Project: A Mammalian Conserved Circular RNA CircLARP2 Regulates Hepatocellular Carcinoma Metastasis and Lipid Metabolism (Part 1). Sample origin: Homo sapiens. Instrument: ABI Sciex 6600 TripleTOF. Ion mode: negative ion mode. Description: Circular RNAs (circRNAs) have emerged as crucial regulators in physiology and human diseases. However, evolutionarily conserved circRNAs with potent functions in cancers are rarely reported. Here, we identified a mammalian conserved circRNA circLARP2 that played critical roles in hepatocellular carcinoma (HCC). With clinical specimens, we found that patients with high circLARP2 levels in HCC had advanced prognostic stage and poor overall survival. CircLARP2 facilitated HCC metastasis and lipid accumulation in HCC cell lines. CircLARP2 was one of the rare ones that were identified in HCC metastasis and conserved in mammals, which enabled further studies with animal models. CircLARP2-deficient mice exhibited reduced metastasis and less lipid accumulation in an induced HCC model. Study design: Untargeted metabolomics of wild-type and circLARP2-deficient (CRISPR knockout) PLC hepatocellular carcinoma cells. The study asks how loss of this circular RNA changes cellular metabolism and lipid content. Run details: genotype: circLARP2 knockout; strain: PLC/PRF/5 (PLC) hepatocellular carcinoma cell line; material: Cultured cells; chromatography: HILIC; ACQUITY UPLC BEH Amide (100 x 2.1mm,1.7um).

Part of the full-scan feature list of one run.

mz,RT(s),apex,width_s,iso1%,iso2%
1567.258,766,8.5e5,7,86,65
1058.700,766,3.3e5,10,70,-
772.584,766,2.1e5,11,-,-
1180.798,767,1.1e6,7,66,23
800.620,767,9.5e5,10,-,-
1674.326,767,7.9e5,7,61,19
1452.201,767,4.1e5,9,92,-
871.628,767,2.6e5,8,-,-
732.585,768,5.7e5,9,-,-
936.674,768,5.1e5,11,53,-
1648.313,768,4.7e5,7,72,-
872.624,768,3.2e5,8,-,-
1777.376,768,2.1e5,5,140,-
727.632,768,1.9e5,6,-,-
822.567,769,6.4e5,9,44,-
1712.329,769,4.1e5,9,116,70
831.236,769,3.7e5,8,48,-
726.629,769,2.4e5,8,-,-
1517.238,769,2.3e5,13,81,-
700.611,769,1.4e5,4,-,-
639.523,770,9.6e5,9,50,-
826.636,770,6.5e5,13,74,-
821.635,770,5.6e5,9,51,44
801.623,770,4.8e5,11,33,-
1673.320,770,4.6e5,4,-,-
945.645,770,2.3e5,7,-,-
1686.314,770,2.2e5,5,107,-
1454.208,770,2.0e5,7,-,-
962.687,770,1.8e5,7,-,-
1154.782,771,6.9e5,7,65,25
961.621,771,5.7e5,10,64,25
798.567,771,3.0e5,5,-,-
870.624,771,3.0e5,19,-,-
816.591,771,2.8e5,4,-,-
895.667,771,2.0e5,13,-,-
848.581,771,1.8e5,11,-,-
758.571,771,1.2e5,5,-,-
1207.809,772,1.1e6,6,68,26
716.562,772,8.5e5,10,48,-
844.609,772,7.8e5,20,48,46
928.630,772,7.8e5,9,47,-
967.638,772,7.2e5,6,59,15
910.656,772,2.1e5,9,-,-
889.622,772,1.7e5,6,-,-
655.510,772,1.4e5,7,-,-
954.645,773,7.0e5,15,57,19
1161.802,773,4.7e5,6,61,-
1084.717,773,4.6e5,6,49,-
864.653,773,2.2e5,12,70,-
788.547,773,2.1e5,57,-,-
1478.218,773,2.1e5,8,92,52
742.543,773,1.9e5,20,-,-
951.682,773,1.8e5,7,52,-
1029.608,773,1.6e5,6,-,-
1035.626,773,1.5e5,10,-,-
1741.316,773,1.1e5,6,70,-
1192.798,774,6.1e5,7,73,33
796.590,774,5.0e5,7,47,-
1163.754,774,3.1e5,18,68,-
980.662,774,2.9e5,13,67,23
852.653,774,2.1e5,18,52,-
822.605,774,1.6e5,7,-,-
716.527,774,1.4e5,16,-,-
767.582,774,1.1e5,6,-,-
802.564,775,1.8e5,14,49,-
973.659,775,1.3e5,8,-,-
757.597,776,1.1e6,7,26,-
626.575,776,3.7e5,7,49,-
596.565,776,3.4e5,6,46,-
890.699,776,2.8e5,6,66,-
810.605,776,2.1e5,8,69,-
859.139,776,1.3e5,6,-,-
1039.648,776,1.1e5,8,-,-
1671.362,777,1.2e6,7,-,-
769.626,777,9.4e5,7,49,-
847.650,777,9.4e5,18,58,44
1739.347,777,3.3e5,8,68,29
810.566,777,2.7e5,22,42,-
783.609,777,2.1e5,13,-,-
824.581,777,1.9e5,9,57,-
909.643,777,1.4e5,7,-,-
1725.350,777,1.1e5,7,94,-
972.661,777,1.1e5,14,-,-
1570.272,777,1.1e5,6,-,-
1061.642,778,4.6e5,8,48,22
1120.777,778,4.3e5,7,69,33
1055.625,778,4.0e5,9,69,-
915.635,778,3.2e5,14,63,54
942.649,778,2.2e5,10,-,-
842.675,778,1.8e5,6,64,-
1022.633,778,1.5e5,10,-,-
1123.613,778,1.5e5,12,77,-
1129.628,778,1.4e5,8,49,-
789.552,778,1.2e5,16,-,-
870.665,779,6.9e5,13,-,-
1198.809,779,4.8e5,7,68,23
1189.771,779,1.8e5,16,83,-
983.624,779,1.7e5,7,-,-
1302.758,779,1.4e5,5,-,-
876.671,779,1.4e5,9,-,-
